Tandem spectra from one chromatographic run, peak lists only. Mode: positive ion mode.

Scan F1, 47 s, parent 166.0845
x=120.0792 y=999
x=166.0852 y=346
x=121.0821 y=139
x=103.0522 y=83
x=149.0604 y=72
x=146.0625 y=44
x=141.9807 y=42
x=162.0068 y=42
x=131.0482 y=41
x=143.9965 y=38
x=98.9960 y=37
x=119.9507 y=35
x=130.9633 y=34
x=139.1125 y=33
x=104.0574 y=31
x=148.0707 y=27
x=107.0515 y=26

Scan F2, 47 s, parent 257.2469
x=257.2441 y=999
x=158.9784 y=637
x=109.0954 y=511
x=251.9356 y=480
x=157.1015 y=456
x=235.9964 y=456
x=195.1279 y=362
x=235.8681 y=362
x=95.0835 y=354
x=152.1454 y=307
x=185.1481 y=291
x=197.0934 y=244
x=211.9368 y=220
x=94.0647 y=142
x=101.0378 y=47

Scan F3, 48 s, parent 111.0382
x=88.0203 y=999
x=111.0392 y=589
x=99.0126 y=538
x=100.0292 y=521
x=98.9446 y=504
x=92.9018 y=427
x=97.0240 y=376

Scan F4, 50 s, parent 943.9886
x=943.9846 y=999
x=513.7291 y=195
x=641.8729 y=195
x=734.9333 y=153
x=384.0305 y=150
x=720.8706 y=150
x=526.7878 y=143
x=687.0530 y=143
x=836.1583 y=143
x=158.0872 y=129
x=467.9116 y=129
x=225.0377 y=125
x=640.8106 y=125
x=840.4636 y=115
x=368.9302 y=111
x=515.8129 y=111
x=576.8259 y=108
x=656.8573 y=108

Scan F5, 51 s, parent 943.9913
x=943.9877 y=999
x=847.8166 y=218
x=705.5282 y=183
x=754.6870 y=180
x=488.9078 y=176
x=854.3469 y=176
x=911.9036 y=176
x=802.4517 y=173
x=530.0051 y=166
x=867.8046 y=162
x=222.9195 y=159
x=690.6848 y=159
x=212.0872 y=142
x=940.3428 y=128
x=766.9586 y=104
x=626.8874 y=100
x=690.9722 y=100
x=902.9390 y=73

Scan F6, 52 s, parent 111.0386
x=99.0121 y=999
x=87.0032 y=904
x=88.0222 y=891
x=91.0279 y=878
x=79.0303 y=823
x=96.0075 y=756
x=97.0252 y=756
x=99.9200 y=230

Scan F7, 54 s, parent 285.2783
x=149.0545 y=999
x=249.1918 y=970
x=89.0567 y=884
x=217.0259 y=825
x=111.1210 y=753
x=147.9184 y=753
x=228.2041 y=753
x=97.0633 y=739
x=211.1302 y=724
x=187.1634 y=565
x=269.1356 y=449
x=257.9507 y=434
x=216.9380 y=406
x=223.9537 y=376
x=249.8449 y=362
x=129.9054 y=87

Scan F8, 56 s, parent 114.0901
x=114.0907 y=999
x=114.0423 y=268
x=114.0657 y=200
x=113.0721 y=128

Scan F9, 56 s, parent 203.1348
x=128.9487 y=999
x=181.9539 y=692
x=203.1360 y=529
x=135.1690 y=487
x=138.9836 y=461
x=163.0370 y=444
x=178.9789 y=410
x=174.1057 y=401
x=123.1109 y=393
x=185.0183 y=376
x=186.9568 y=359
x=180.0150 y=333
x=101.0559 y=77

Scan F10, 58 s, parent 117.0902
x=98.9545 y=999
x=82.0146 y=963
x=105.0392 y=874
x=100.0452 y=660

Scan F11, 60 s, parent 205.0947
x=188.0710 y=999
x=146.0588 y=273
x=164.9847 y=254
x=136.9498 y=246
x=118.0792 y=242
x=128.9465 y=234
x=144.0776 y=222
x=162.0081 y=215
x=159.0888 y=207
x=181.9512 y=207
x=129.9530 y=199
x=134.9957 y=199
x=145.9257 y=199
x=123.0536 y=187
x=146.9601 y=187
x=170.0611 y=187
x=101.9612 y=183
x=189.0748 y=172

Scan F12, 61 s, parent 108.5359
x=86.0065 y=999
x=96.0065 y=917
x=87.0031 y=770
x=90.9444 y=720
x=98.9347 y=328
x=99.0376 y=246

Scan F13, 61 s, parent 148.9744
x=114.0443 y=999
x=127.0101 y=892
x=112.9579 y=852
x=128.0540 y=760
x=146.0216 y=733
x=132.0393 y=573
x=132.0028 y=413
x=143.0723 y=346

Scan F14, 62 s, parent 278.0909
x=219.0520 y=999
x=209.0640 y=651
x=171.1385 y=624
x=191.0623 y=624
x=169.0359 y=589
x=232.9462 y=553
x=115.0050 y=526
x=260.1005 y=508
x=205.0906 y=500
x=224.0042 y=464
x=238.0694 y=464
x=112.1227 y=428
x=237.0643 y=428
x=173.0527 y=419
x=117.0703 y=410
x=146.0649 y=410
x=216.9847 y=401
x=149.0253 y=366

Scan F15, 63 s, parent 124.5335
x=108.0204 y=999
x=106.9919 y=207

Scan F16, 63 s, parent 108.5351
x=86.0047 y=999
x=97.0280 y=818
x=90.9445 y=726
x=96.0124 y=605
x=98.0115 y=363

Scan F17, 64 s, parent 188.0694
x=188.0677 y=999
x=119.1053 y=478
x=167.0800 y=456
x=128.0653 y=420
x=145.9568 y=420
x=163.9674 y=376
x=146.0606 y=355
x=162.0056 y=355
x=144.0824 y=348
x=171.0606 y=340
x=173.9824 y=340
x=166.0127 y=319
x=145.9761 y=210
x=116.0037 y=152

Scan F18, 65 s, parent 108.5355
x=98.5104 y=999
x=96.0104 y=361
x=87.0012 y=356
x=97.5123 y=335
x=98.2596 y=209
x=89.3589 y=99
x=98.5594 y=73
x=98.7490 y=63

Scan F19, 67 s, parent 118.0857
x=118.0855 y=999
x=96.0104 y=293

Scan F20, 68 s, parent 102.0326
x=88.0222 y=999
x=97.0279 y=500
x=79.0178 y=442

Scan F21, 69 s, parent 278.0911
x=237.0650 y=999
x=219.0516 y=951
x=220.0580 y=419
x=191.0547 y=389
x=272.8988 y=335
x=116.0678 y=317
x=133.0875 y=311
x=247.0933 y=287
x=263.0292 y=287
x=182.0770 y=269
x=205.1189 y=269
x=226.9892 y=269
x=173.0447 y=215
x=199.0179 y=191
x=238.0651 y=174
x=189.0417 y=161
x=217.1076 y=108

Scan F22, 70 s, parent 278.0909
x=237.0649 y=999
x=171.0380 y=422
x=149.0253 y=383
x=220.0512 y=355
x=276.1400 y=350
x=209.0665 y=311
x=233.1373 y=311
x=191.0558 y=305
x=219.0587 y=305
x=204.0385 y=300
x=164.9181 y=289
x=190.9929 y=283
x=253.0190 y=283
x=189.0432 y=278
x=142.0019 y=266
x=236.9286 y=261
x=261.8636 y=261
x=239.0939 y=216

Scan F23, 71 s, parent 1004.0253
x=943.9877 y=999
x=748.4467 y=626
x=801.5226 y=525
x=884.2851 y=474
x=865.2471 y=449
x=531.2826 y=432
x=421.7766 y=372
x=691.2125 y=372
x=157.0790 y=330
x=392.7397 y=305
x=909.8275 y=305
x=859.7299 y=296
x=961.3806 y=279
x=706.2463 y=271
x=834.8311 y=262
x=872.0084 y=262
x=869.4976 y=245
x=945.0118 y=229

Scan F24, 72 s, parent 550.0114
x=527.0061 y=999
x=339.9755 y=612
x=527.4927 y=503
x=436.7977 y=472
x=527.5504 y=472
x=173.0737 y=449
x=510.1491 y=418
x=211.9454 y=410
x=525.9945 y=380
x=157.0825 y=349
x=229.9130 y=341
x=509.0182 y=294
x=452.9526 y=271
x=517.1777 y=248
x=230.8846 y=225
x=471.9066 y=225
x=116.0551 y=194
x=396.8121 y=194

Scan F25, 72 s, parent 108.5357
x=87.0031 y=999
x=105.0147 y=569
x=96.0241 y=179
x=98.0076 y=114

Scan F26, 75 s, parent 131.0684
x=88.0233 y=999
x=77.9980 y=858
x=110.0255 y=846
x=113.9641 y=705
x=116.9627 y=540
x=112.9621 y=529
x=111.9691 y=517
x=131.0657 y=470

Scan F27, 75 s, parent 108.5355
x=98.0036 y=999
x=90.9444 y=833
x=86.0046 y=777
x=99.9358 y=426

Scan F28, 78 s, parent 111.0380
x=88.0227 y=999
x=97.0303 y=683
x=87.0067 y=514
x=79.0161 y=441
x=77.9962 y=433
x=96.0084 y=419
x=99.0118 y=338
x=105.0167 y=301

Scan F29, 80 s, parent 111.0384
x=87.0030 y=999
x=97.0270 y=604
x=99.0130 y=555
x=96.0071 y=405
x=88.0233 y=360
x=108.0183 y=340
x=79.0161 y=285
x=102.0314 y=270
x=109.1162 y=240
x=95.0293 y=160

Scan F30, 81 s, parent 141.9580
x=83.0199 y=999
x=124.0390 y=472
x=102.0380 y=456
x=117.9625 y=448
x=125.0173 y=385
x=97.0632 y=346
x=103.0843 y=142

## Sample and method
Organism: Homo sapiens
MS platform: maXis
Time: week 0
Treatment: personal products before study
Material: skin swab, Face
Clinical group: healthy
Method: C18 positive ESI, maXis Q-TOF
Project: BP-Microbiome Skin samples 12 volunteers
